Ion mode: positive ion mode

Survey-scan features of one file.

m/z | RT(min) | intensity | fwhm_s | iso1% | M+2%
253.113 | 7.66 | 8.1e0 | 4 | - | -
487.232 | 7.67 | 4.2e1 | 4 | 39 | 25
215.166 | 7.67 | 3.0e1 | 3 | - | -
473.212 | 7.67 | 2.9e1 | 5 | - | -
141.094 | 7.67 | 2.1e1 | 4 | - | -
109.101 | 7.67 | 1.6e1 | 3 | - | -
442.199 | 7.67 | 1.2e1 | 3 | - | -
491.222 | 7.67 | 1.0e1 | 5 | - | -
270.084 | 7.68 | 3.1e1 | 7 | - | -
105.071 | 7.68 | 2.7e1 | 6 | - | -
167.140 | 7.68 | 2.2e1 | 3 | - | -
750.326 | 7.68 | 2.2e1 | 7 | - | -
748.286 | 7.68 | 9.1e0 | 3 | - | -
275.081 | 7.68 | 8.1e0 | 3 | - | -
749.297 | 7.70 | 3.4e1 | 5 | - | -
100.509 | 7.70 | 1.4e1 | 8 | - | -
477.197 | 7.70 | 9.7e0 | 3 | - | -
309.102 | 7.71 | 2.7e1 | 7 | - | -
185.156 | 7.71 | 8.1e0 | 5 | - | -
310.097 | 7.73 | 3.3e1 | 4 | - | -
480.227 | 7.73 | 2.0e1 | 4 | - | -
309.109 | 7.77 | 1.9e1 | 3 | - | -
139.986 | 7.77 | 1.4e1 | 6 | - | -
117.957 | 7.79 | 8.9e0 | 11 | - | -
236.940 | 7.79 | 6.1e0 | 4 | - | -
141.961 | 7.80 | 3.9e1 | 13 | - | -
112.961 | 7.80 | 1.5e1 | 7 | - | -
140.963 | 7.80 | 1.0e1 | 3 | - | -
158.003 | 7.81 | 2.2e1 | 18 | - | -
145.933 | 7.82 | 1.2e1 | 4 | - | -
111.518 | 7.82 | 9.1e0 | 6 | - | -
139.989 | 7.84 | 1.4e1 | 5 | - | -
111.985 | 7.85 | 2.3e1 | 8 | - | -
169.980 | 7.86 | 1.8e1 | 7 | - | -
171.993 | 7.87 | 1.6e1 | 4 | - | -
111.519 | 7.87 | 1.5e1 | 13 | - | -
113.966 | 7.91 | 5.7e1 | 6 | - | -
100.509 | 7.91 | 2.3e1 | 24 | - | -
141.959 | 7.92 | 4.1e1 | 3 | - | -
130.004 | 7.92 | 7.6e0 | 5 | - | -
126.963 | 7.92 | 6.3e0 | 6 | - | -
159.969 | 7.94 | 1.5e1 | 8 | - | -
112.016 | 7.96 | 4.4e1 | 25 | - | -
111.986 | 7.97 | 2.8e1 | 5 | - | -
115.967 | 7.97 | 2.1e1 | 13 | - | -
113.015 | 7.97 | 1.3e1 | 6 | - | -
100.017 | 7.97 | 8.1e0 | 4 | - | -
139.984 | 7.99 | 1.8e1 | 6 | - | -
113.965 | 8.00 | 6.1e1 | 50 | - | -
139.990 | 8.01 | 1.3e1 | 5 | - | -
102.016 | 8.03 | 8.7e0 | 6 | - | -
169.979 | 8.05 | 2.1e1 | 4 | - | -
241.886 | 8.05 | 1.8e1 | 5 | - | -
145.938 | 8.06 | 1.6e1 | 4 | - | -
100.011 | 8.07 | 7.3e0 | 4 | - | -
160.971 | 8.08 | 6.1e0 | 4 | - | -
149.029 | 8.09 | 1.6e1 | 4 | - | -
154.994 | 8.11 | 2.2e1 | 8 | - | -
113.012 | 8.11 | 9.1e0 | 6 | - | -
149.953 | 8.12 | 7.1e0 | 4 | - | -
139.988 | 8.13 | 2.1e1 | 5 | - | -
143.044 | 8.14 | 6.1e0 | 3 | - | -
110.018 | 8.15 | 3.0e1 | 33 | - | -
114.967 | 8.19 | 1.2e1 | 9 | - | -
141.962 | 8.19 | 4.9e1 | 39 | - | -
258.890 | 8.19 | 1.6e1 | 4 | - | -
112.955 | 8.20 | 1.3e1 | 3 | - | -
156.991 | 8.21 | 9.4e0 | 4 | - | -
171.992 | 8.22 | 1.4e1 | 7 | - | -
163.146 | 8.22 | 8.1e0 | 5 | - | -
128.953 | 8.23 | 5.5e1 | 43 | - | -
115.965 | 8.23 | 1.5e1 | 4 | - | -
156.963 | 8.23 | 1.2e1 | 4 | - | -
111.983 | 8.24 | 2.7e1 | 13 | - | -
145.929 | 8.24 | 1.3e1 | 8 | - | -
130.008 | 8.24 | 1.4e1 | 6 | - | -
186.959 | 8.25 | 5.7e1 | 11 | - | -
169.974 | 8.25 | 1.6e1 | 6 | - | -
241.885 | 8.25 | 1.6e1 | 4 | - | -
154.992 | 8.26 | 2.1e1 | 4 | - | -
102.027 | 8.27 | 1.0e1 | 3 | - | -
145.934 | 8.28 | 1.2e1 | 3 | - | -
229.196 | 8.28 | 6.3e0 | 5 | - | -
149.951 | 8.30 | 1.0e1 | 8 | - | -
114.967 | 8.30 | 9.1e0 | 4 | - | -
100.507 | 8.30 | 1.8e1 | 4 | - | -
139.986 | 8.31 | 1.6e1 | 6 | - | -
159.961 | 8.31 | 1.5e1 | 5 | - | -
114.973 | 8.31 | 1.3e1 | 8 | - | -
115.963 | 8.33 | 1.7e1 | 3 | - | -
181.130 | 8.33 | 9.1e0 | 3 | - | -
110.019 | 8.34 | 3.1e1 | 5 | - | -
184.986 | 8.34 | 1.7e1 | 3 | - | -
113.015 | 8.35 | 1.0e1 | 14 | - | -
156.968 | 8.38 | 1.5e1 | 5 | - | -
169.977 | 8.40 | 1.4e1 | 3 | - | -
112.522 | 8.40 | 8.1e0 | 3 | - | -
139.991 | 8.41 | 2.2e1 | 11 | - | -
171.996 | 8.41 | 1.6e1 | 7 | - | -
112.018 | 8.41 | 4.1e1 | 9 | - | -
158.001 | 8.43 | 1.9e1 | 3 | - | -
143.959 | 8.44 | 1.7e1 | 11 | - | -
303.886 | 8.45 | 7.1e0 | 7 | - | -
265.102 | 8.46 | 1.1e1 | 3 | - | -
158.004 | 8.47 | 1.9e1 | 4 | - | -
241.884 | 8.48 | 1.7e1 | 4 | - | -
159.965 | 8.48 | 1.6e1 | 7 | - | -
156.968 | 8.49 | 1.2e1 | 3 | - | -
100.010 | 8.49 | 8.1e0 | 5 | - | -
140.999 | 8.52 | 1.4e1 | 3 | - | -
497.319 | 8.53 | 1.0e1 | 4 | - | -
169.981 | 8.54 | 1.8e1 | 5 | - | -
111.984 | 8.55 | 2.1e1 | 5 | - | -
158.001 | 8.55 | 1.6e1 | 3 | - | -
171.992 | 8.56 | 1.5e1 | 4 | - | -
112.519 | 8.57 | 8.1e0 | 3 | - | -
236.938 | 8.57 | 7.1e0 | 5 | - | -
186.958 | 8.60 | 4.6e1 | 3 | - | -
111.521 | 8.61 | 1.6e1 | 19 | - | -
126.962 | 8.61 | 1.1e1 | 6 | - | -
113.060 | 8.61 | 1.0e1 | 4 | - | -
241.887 | 8.62 | 1.5e1 | 5 | - | -
149.950 | 8.63 | 9.1e0 | 6 | - | -
141.959 | 8.64 | 4.5e1 | 4 | - | -
143.955 | 8.64 | 1.5e1 | 5 | - | -
186.961 | 8.66 | 6.0e1 | 9 | - | -
115.966 | 8.66 | 1.9e1 | 19 | - | -
112.517 | 8.66 | 9.0e0 | 5 | - | -
199.986 | 8.66 | 7.1e0 | 5 | - | -
145.929 | 8.67 | 1.5e1 | 4 | - | -
140.967 | 8.68 | 7.1e0 | 9 | - | -
115.969 | 8.69 | 2.0e1 | 3 | - | -
201.005 | 8.69 | 6.1e0 | 5 | - | -
114.973 | 8.70 | 1.2e1 | 4 | - | -
102.013 | 8.70 | 6.7e0 | 5 | - | -
113.017 | 8.74 | 1.4e1 | 4 | - | -
117.958 | 8.74 | 1.4e1 | 4 | - | -
110.018 | 8.75 | 3.1e1 | 24 | - | -
114.971 | 8.77 | 1.1e1 | 4 | - | -
112.519 | 8.77 | 8.1e0 | 9 | - | -
125.974 | 8.78 | 7.1e0 | 4 | - | -
100.508 | 8.79 | 2.9e1 | 13 | - | -
184.987 | 8.79 | 2.1e1 | 4 | - | -
169.977 | 8.79 | 1.7e1 | 5 | - | -
149.953 | 8.79 | 7.7e0 | 5 | - | -
115.965 | 8.80 | 1.5e1 | 7 | - | -
241.886 | 8.81 | 1.7e1 | 2 | - | -
176.971 | 8.82 | 7.1e0 | 5 | - | -
139.993 | 8.83 | 2.3e1 | 3 | - | -
159.967 | 8.84 | 1.9e1 | 3 | - | -
171.995 | 8.84 | 1.8e1 | 5 | - | -
276.217 | 8.84 | 8.8e0 | 5 | - | -
141.963 | 8.85 | 4.7e1 | 17 | - | -
140.962 | 8.85 | 8.1e0 | 4 | - | -
113.965 | 8.86 | 6.0e1 | 29 | - | -
143.964 | 8.87 | 1.5e1 | 11 | - | -
130.011 | 8.89 | 1.0e1 | 4 | - | -
171.996 | 8.91 | 1.7e1 | 3 | - | -
182.977 | 8.91 | 1.3e1 | 4 | - | -
110.017 | 8.92 | 3.3e1 | 12 | - | -
158.005 | 8.92 | 1.8e1 | 9 | - | -
241.882 | 8.92 | 1.4e1 | 5 | - | -
141.961 | 8.93 | 3.8e1 | 4 | - | -
143.958 | 8.94 | 1.4e1 | 6 | - | -
112.520 | 8.94 | 1.0e1 | 4 | - | -
169.983 | 8.95 | 1.5e1 | 5 | - | -
187.958 | 8.95 | 8.9e0 | 3 | - | -
159.967 | 8.96 | 1.8e1 | 5 | - | -
140.971 | 8.96 | 1.1e1 | 2 | - | -
114.966 | 8.97 | 8.1e0 | 8 | - | -
115.968 | 8.98 | 2.1e1 | 11 | - | -
487.096 | 9.00 | 3.1e1 | 3 | - | -
129.056 | 9.00 | 1.3e1 | 5 | - | -
488.264 | 9.01 | 3.5e1 | 6 | - | -
141.960 | 9.01 | 3.3e1 | 3 | - | -
139.990 | 9.01 | 1.7e1 | 5 | - | -
587.039 | 9.01 | 7.1e0 | 5 | - | -
156.972 | 9.01 | 1.5e1 | 4 | - | -
119.049 | 9.01 | 1.2e1 | 6 | - | -
426.145 | 9.01 | 1.0e1 | 8 | - | -
355.106 | 9.02 | 1.0e1 | 3 | - | -
101.073 | 9.02 | 9.1e0 | 4 | - | -
102.092 | 9.02 | 8.7e0 | 5 | - | -
223.054 | 9.02 | 8.1e0 | 3 | - | -
369.169 | 9.03 | 4.9e1 | 4 | - | -
487.103 | 9.03 | 4.7e1 | 5 | - | -
484.091 | 9.03 | 1.2e1 | 4 | - | -
144.987 | 9.03 | 7.9e0 | 3 | - | -
281.107 | 9.04 | 4.7e1 | 4 | - | -
171.992 | 9.04 | 1.7e1 | 6 | - | -
127.038 | 9.04 | 1.3e1 | 5 | - | -
147.065 | 9.05 | 2.3e1 | 7 | - | -
112.967 | 9.05 | 1.5e1 | 8 | - | -
471.248 | 9.05 | 1.1e1 | 4 | - | -
163.080 | 9.05 | 8.8e0 | 5 | - | -
369.176 | 9.06 | 4.0e1 | 6 | - | -
106.072 | 9.06 | 2.0e1 | 6 | - | -
434.243 | 9.06 | 1.2e1 | 7 | - | -
415.142 | 9.06 | 9.1e0 | 5 | - | -
288.293 | 9.08 | 3.8e1 | 7 | - | -
420.227 | 9.08 | 1.0e1 | 4 | - | -
145.927 | 9.08 | 9.1e0 | 6 | - | -
184.985 | 9.09 | 1.7e1 | 6 | - | -
192.995 | 9.09 | 9.1e0 | 7 | - | -
186.961 | 9.10 | 5.0e1 | 9 | - | -
139.991 | 9.10 | 2.0e1 | 5 | - | -
487.090 | 9.12 | 3.1e1 | 4 | - | -
475.255 | 9.12 | 2.7e1 | 8 | - | -
115.966 | 9.12 | 2.0e1 | 11 | - | -
149.025 | 9.13 | 7.5e0 | 12 | - | -
293.202 | 9.13 | 7.1e0 | 6 | - | -
410.165 | 9.14 | 2.8e1 | 9 | - | -
112.957 | 9.14 | 1.2e1 | 5 | - | -
796.349 | 9.14 | 1.1e1 | 5 | - | -
385.165 | 9.14 | 7.1e0 | 4 | - | -
241.886 | 9.16 | 1.7e1 | 7 | - | -
159.969 | 9.16 | 1.5e1 | 3 | - | -
491.107 | 9.16 | 1.2e1 | 3 | - | -
200.995 | 9.16 | 1.0e1 | 5 | - | -
221.052 | 9.17 | 1.3e1 | 6 | - | -
323.043 | 9.17 | 1.2e1 | 5 | - | -
147.062 | 9.18 | 1.7e1 | 3 | - | -
186.958 | 9.19 | 5.6e1 | 10 | - | -
149.955 | 9.19 | 1.0e1 | 6 | - | -
127.036 | 9.19 | 6.9e0 | 5 | - | -
488.261 | 9.20 | 2.1e1 | 7 | - | -
112.965 | 9.21 | 1.2e1 | 6 | - | -
122.065 | 9.21 | 9.1e0 | 10 | - | -
434.239 | 9.23 | 1.1e1 | 3 | - | -
460.261 | 9.23 | 7.0e0 | 4 | - | -
369.168 | 9.23 | 2.1e1 | 5 | - | -
159.967 | 9.23 | 1.7e1 | 6 | - | -
112.515 | 9.23 | 9.1e0 | 4 | - | -
419.233 | 9.24 | 4.4e1 | 12 | - | -
281.103 | 9.24 | 3.1e1 | 6 | - | -
267.122 | 9.25 | 5.7e1 | 3 | - | -
489.110 | 9.25 | 2.4e1 | 2 | - | -
791.388 | 9.25 | 2.2e1 | 4 | - | -
366.040 | 9.25 | 1.4e1 | 7 | - | -
117.935 | 9.26 | 9.1e0 | 6 | - | -
323.053 | 9.26 | 7.1e0 | 5 | - | -
106.079 | 9.26 | 7.1e0 | 3 | - | -
139.989 | 9.27 | 2.4e1 | 17 | - | -
113.014 | 9.27 | 1.1e1 | 4 | - | -
102.029 | 9.27 | 7.1e0 | 4 | - | -
149.955 | 9.28 | 7.1e0 | 3 | - | -
487.255 | 9.28 | 7.1e0 | 3 | - | -
128.955 | 9.29 | 4.5e1 | 13 | - | -
158.006 | 9.30 | 1.9e1 | 13 | - | -
125.966 | 9.30 | 8.1e0 | 5 | - | -
186.962 | 9.31 | 5.3e1 | 13 | - | -
288.293 | 9.31 | 2.4e1 | 4 | - | -
145.955 | 9.31 | 1.2e1 | 4 | - | -
303.899 | 9.31 | 8.1e0 | 4 | - | -
115.968 | 9.34 | 2.1e1 | 4 | - | -
111.981 | 9.34 | 1.8e1 | 4 | - | -
100.009 | 9.34 | 7.1e0 | 7 | - | -
113.965 | 9.35 | 6.0e1 | 66 | - | -
418.216 | 9.35 | 1.8e1 | 4 | - | -
114.972 | 9.35 | 1.3e1 | 2 | - | -
117.962 | 9.35 | 1.1e1 | 3 | - | -
433.236 | 9.36 | 1.0e1 | 3 | - | -
111.521 | 9.37 | 1.8e1 | 10 | - | -
112.959 | 9.38 | 1.3e1 | 3 | - | -
199.988 | 9.38 | 9.1e0 | 6 | - | -
113.014 | 9.41 | 1.4e1 | 4 | - | -
316.276 | 9.41 | 8.0e0 | 6 | - | -
130.968 | 9.43 | 5.5e1 | 12 | - | -
293.212 | 9.44 | 1.8e1 | 8 | - | -
182.982 | 9.46 | 1.2e1 | 4 | - | -
184.984 | 9.47 | 1.5e1 | 3 | - | -
169.977 | 9.49 | 1.7e1 | 7 | - | -
277.226 | 9.50 | 8.1e0 | 6 | - | -
303.891 | 9.50 | 7.2e0 | 5 | - | -
171.998 | 9.51 | 1.3e1 | 5 | - | -
111.524 | 9.52 | 2.3e1 | 4 | - | -
128.952 | 9.53 | 4.7e1 | 11 | - | -
143.962 | 9.53 | 1.9e1 | 14 | - | -
176.974 | 9.55 | 8.1e0 | 6 | - | -
111.986 | 9.56 | 1.7e1 | 4 | - | -
288.285 | 9.56 | 1.0e1 | 6 | - | -
139.989 | 9.57 | 2.2e1 | 8 | - | -
113.967 | 9.58 | 6.0e1 | 6 | - | -
100.011 | 9.58 | 8.1e0 | 7 | - | -
147.970 | 9.59 | 8.2e0 | 4 | - | -
102.017 | 9.59 | 6.5e0 | 5 | - | -
114.972 | 9.61 | 7.1e0 | 4 | - | -
186.960 | 9.62 | 4.5e1 | 4 | - | -
126.962 | 9.62 | 1.1e1 | 3 | - | -
171.995 | 9.63 | 1.4e1 | 9 | - | -
128.955 | 9.64 | 4.8e1 | 10 | - | -
115.963 | 9.65 | 2.0e1 | 3 | - | -
158.005 | 9.66 | 2.0e1 | 11 | - | -
184.990 | 9.66 | 1.8e1 | 8 | - | -
154.991 | 9.67 | 1.7e1 | 3 | - | -
130.013 | 9.67 | 7.1e0 | 3 | - | -
153.980 | 9.68 | 8.4e0 | 6 | - | -
141.960 | 9.69 | 4.3e1 | 11 | - | -
117.961 | 9.70 | 1.1e1 | 6 | - | -
112.015 | 9.71 | 4.9e1 | 5 | - | -
275.206 | 9.72 | 2.7e1 | 4 | - | -
140.998 | 9.72 | 1.4e1 | 5 | - | -
145.950 | 9.72 | 1.2e1 | 5 | - | -
125.981 | 9.72 | 7.1e0 | 5 | - | -
101.075 | 9.72 | 6.9e0 | 5 | - | -
158.004 | 9.72 | 1.5e1 | 4 | - | -
112.517 | 9.74 | 1.3e1 | 13 | - | -
112.956 | 9.75 | 1.0e1 | 7 | - | -
165.986 | 9.76 | 1.0e1 | 5 | - | -
130.968 | 9.77 | 5.2e1 | 26 | - | -
141.964 | 9.77 | 4.6e1 | 5 | - | -
115.967 | 9.77 | 1.7e1 | 7 | - | -
243.883 | 9.77 | 9.7e0 | 3 | - | -
171.989 | 9.78 | 1.0e1 | 8 | - | -
145.924 | 9.78 | 8.1e0 | 7 | - | -
169.979 | 9.78 | 1.7e1 | 6 | - | -
128.954 | 9.79 | 4.4e1 | 26 | - | -
183.084 | 9.79 | 2.2e1 | 6 | - | -
303.889 | 9.79 | 8.1e0 | 6 | - | -
186.962 | 9.80 | 5.2e1 | 10 | - | -
112.018 | 9.82 | 5.6e1 | 4 | - | -
113.014 | 9.84 | 1.2e1 | 7 | - | -
154.989 | 9.85 | 2.2e1 | 5 | - | -
111.121 | 9.85 | 1.5e1 | 5 | - | -
101.509 | 9.85 | 7.1e0 | 7 | - | -
139.988 | 9.87 | 2.3e1 | 8 | - | -
115.966 | 9.89 | 1.9e1 | 8 | - | -
183.079 | 9.90 | 1.4e1 | 4 | - | -
223.985 | 9.90 | 7.1e0 | 5 | - | -
112.960 | 9.91 | 1.0e1 | 4 | - | -
130.006 | 9.91 | 8.5e0 | 6 | - | -
149.960 | 9.91 | 7.1e0 | 3 | - | -
182.983 | 9.92 | 1.7e1 | 5 | - | -
186.957 | 9.94 | 4.3e1 | 4 | - | -
241.891 | 9.94 | 1.9e1 | 3 | - | -
140.961 | 9.94 | 8.1e0 | 4 | - | -
460.273 | 9.95 | 3.5e1 | 8 | - | -
415.213 | 9.96 | 3.9e1 | 5 | - | -
101.079 | 9.96 | 1.0e1 | 5 | - | -
113.016 | 9.97 | 1.3e1 | 8 | - | -
129.130 | 10.00 | 6.4e0 | 2 | - | -
158.004 | 10.03 | 2.4e1 | 14 | - | -
112.521 | 10.04 | 1.0e1 | 7 | - | -
110.020 | 10.05 | 3.3e1 | 84 | - | -
143.965 | 10.05 | 2.1e1 | 4 | - | -
182.990 | 10.05 | 1.6e1 | 2 | - | -
130.967 | 10.06 | 4.1e1 | 21 | - | -
117.961 | 10.06 | 9.1e0 | 7 | - | -
199.169 | 10.08 | 1.3e1 | 4 | - | -
141.000 | 10.08 | 1.3e1 | 7 | - | -
101.068 | 10.08 | 7.1e0 | 7 | - | -
277.217 | 10.09 | 1.1e1 | 5 | - | -
141.963 | 10.10 | 5.2e1 | 7 | - | -
139.987 | 10.10 | 2.4e1 | 4 | - | -
159.969 | 10.10 | 1.2e1 | 6 | - | -
143.959 | 10.11 | 2.5e1 | 19 | - | -
154.990 | 10.11 | 1.7e1 | 7 | - | -
158.002 | 10.11 | 1.4e1 | 5 | - | -
111.119 | 10.11 | 1.5e1 | 7 | - | -
337.235 | 10.12 | 4.8e1 | 7 | - | -
186.960 | 10.12 | 4.6e1 | 7 | - | -
113.015 | 10.12 | 1.4e1 | 20 | - | -
112.516 | 10.13 | 9.1e0 | 5 | - | -
142.997 | 10.14 | 7.0e0 | 2 | - | -
337.241 | 10.15 | 5.7e1 | 9 | - | -
360.313 | 10.15 | 5.3e1 | 16 | - | -
571.242 | 10.16 | 2.2e1 | 5 | - | -
366.646 | 10.16 | 1.8e1 | 3 | - | -
696.394 | 10.16 | 1.3e1 | 6 | - | -
258.892 | 10.16 | 1.3e1 | 7 | - | -
387.191 | 10.16 | 7.1e0 | 4 | - | -
354.273 | 10.17 | 5.8e1 | 4 | - | -
677.387 | 10.17 | 3.1e1 | 8 | - | -
279.226 | 10.17 | 8.8e0 | 4 | - | -
367.148 | 10.18 | 6.1e1 | 7 | 38 | -
368.151 | 10.18 | 3.2e1 | 5 | - | -
660.350 | 10.18 | 2.4e1 | 4 | - | -
569.236 | 10.18 | 1.6e1 | 4 | - | -
261.223 | 10.19 | 4.3e1 | 5 | - | -
366.149 | 10.19 | 4.1e1 | 5 | - | -
153.986 | 10.19 | 8.1e0 | 4 | - | -
731.295 | 10.20 | 5.0e1 | 13 | - | -
191.180 | 10.20 | 2.3e1 | 12 | - | -
368.144 | 10.22 | 4.3e1 | 3 | - | -
415.220 | 10.22 | 2.8e1 | 6 | - | -
135.121 | 10.22 | 2.1e1 | 6 | - | -
182.984 | 10.22 | 2.0e1 | 5 | - | -
568.226 | 10.22 | 1.0e1 | 4 | - | -
171.990 | 10.22 | 1.0e1 | 4 | - | -
335.260 | 10.22 | 4.4e1 | 14 | - | -
460.261 | 10.22 | 2.5e1 | 4 | - | -
701.334 | 10.22 | 2.2e1 | 3 | - | -
158.006 | 10.22 | 1.5e1 | 4 | - | -
706.314 | 10.23 | 1.4e1 | 4 | - | -
135.118 | 10.25 | 2.8e1 | 13 | - | -
404.337 | 10.25 | 2.4e1 | 6 | - | -
115.966 | 10.25 | 2.3e1 | 16 | - | -
365.657 | 10.25 | 1.1e1 | 4 | - | -
381.264 | 10.26 | 3.4e1 | 13 | - | -
368.153 | 10.26 | 3.1e1 | 8 | - | -
